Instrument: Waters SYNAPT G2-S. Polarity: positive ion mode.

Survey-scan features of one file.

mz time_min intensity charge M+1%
147.0658 18.90 2.7e2 - -
727.2226 18.96 9.9e2 - -
837.2221 18.96 9.5e2 - -
354.2818 18.96 6.1e2 - -
849.7756 18.96 4.4e2 - -
809.7293 18.96 4.2e2 - -
427.3877 18.96 3.6e2 - -
793.6735 18.96 3.3e2 - -
570.4532 18.96 3.1e2 - -
460.4782 18.96 2.4e2 - -
209.2011 19.04 1.4e3 - -
327.3813 19.04 7.6e2 - -
167.1544 19.04 6.6e2 - -
259.2819 19.04 5.0e2 - -
362.3673 19.04 4.3e2 - -
439.1960 19.04 3.5e2 - -
127.1119 19.04 2.9e2 - -
803.2584 19.10 8.3e2 - -
837.7707 19.10 6.3e2 - -
631.1121 19.10 5.4e2 - -
170.1649 19.10 4.6e2 - -
740.4651 19.10 4.5e2 - -
820.7269 19.10 4.0e2 - -
124.1125 19.10 3.6e2 - -
223.1788 19.10 3.4e2 - -
290.0137 19.10 3.1e2 - -
779.1408 19.15 1.0e3 - -
432.2793 19.15 6.1e2 - -
828.5218 19.15 3.2e2 - -
167.1173 19.15 2.8e2 - -
447.4031 19.15 2.7e2 - -
790.5869 19.15 2.7e2 - -
123.0549 19.15 2.2e2 - -
780.1412 19.23 8.5e2 - -
728.2295 19.23 6.9e2 - -
782.1498 19.23 5.8e2 - -
218.1072 19.23 5.8e2 - -
516.5380 19.23 4.4e2 - -
313.3215 19.23 4.3e2 - -
533.3427 19.23 3.8e2 - -
370.3865 19.23 3.6e2 - -
801.6788 19.23 3.2e2 - -
239.1756 19.23 3.0e2 - -
327.0773 19.29 1.1e3 - -
166.1593 19.29 7.5e2 - -
297.0476 19.29 7.1e2 - -
210.1818 19.29 6.6e2 - -
504.1044 19.29 6.3e2 - -
834.7497 19.29 4.7e2 - -
149.0817 19.29 4.2e2 - -
441.3207 19.29 3.9e2 - -
836.7758 19.29 3.8e2 - -
502.3715 19.29 3.6e2 - -
355.2845 19.29 2.5e2 - -
124.0870 19.37 1.1e3 - -
139.1231 19.37 1.0e3 - -
358.0675 19.37 4.0e2 - -
758.5641 19.37 3.5e2 - -
700.5652 19.37 2.9e2 - -
182.1724 19.43 6.3e2 - -
175.1327 19.43 5.8e2 - -
280.0980 19.43 5.3e2 - -
838.2261 19.43 5.3e2 - -
764.2208 19.43 4.4e2 - -
644.4538 19.43 4.3e2 - -
371.0981 19.43 4.2e2 - -
325.2110 19.43 4.0e2 - -
584.4722 19.43 3.9e2 - -
820.7381 19.43 3.7e2 - -
732.5465 19.43 3.6e2 - -
688.5142 19.51 3.5e2 - -
680.4747 19.51 2.9e2 - -
564.3512 19.51 2.7e2 - -
707.1388 19.57 7.1e2 - -
499.1507 19.57 5.0e2 - -
837.7737 19.57 4.5e2 - -
644.4872 19.57 4.3e2 - -
250.1908 19.57 4.0e2 - -
694.1794 19.57 3.0e2 - -
546.3940 19.57 3.0e2 - -
710.2040 19.63 1.1e3 - -
251.0471 19.63 6.5e2 - -
728.2218 19.63 6.3e2 - -
708.1293 19.63 6.0e2 - -
837.2222 19.63 5.1e2 - -
181.1583 19.63 4.5e2 - -
315.1780 19.63 4.4e2 - -
644.4963 19.63 4.3e2 - -
665.4534 19.63 4.0e2 - -
349.1820 19.63 3.8e2 - -
804.2291 19.63 3.8e2 - -
277.1907 19.63 3.8e2 - -
407.3325 19.63 3.4e2 - -
335.1672 19.71 4.6e2 - -
101.0599 19.71 3.9e2 - -
226.1433 19.71 3.8e2 - -
603.5281 19.71 2.7e2 - -
188.1287 19.71 2.6e2 - -
752.2358 19.76 1.3e3 - -
328.2087 19.76 4.8e2 - -
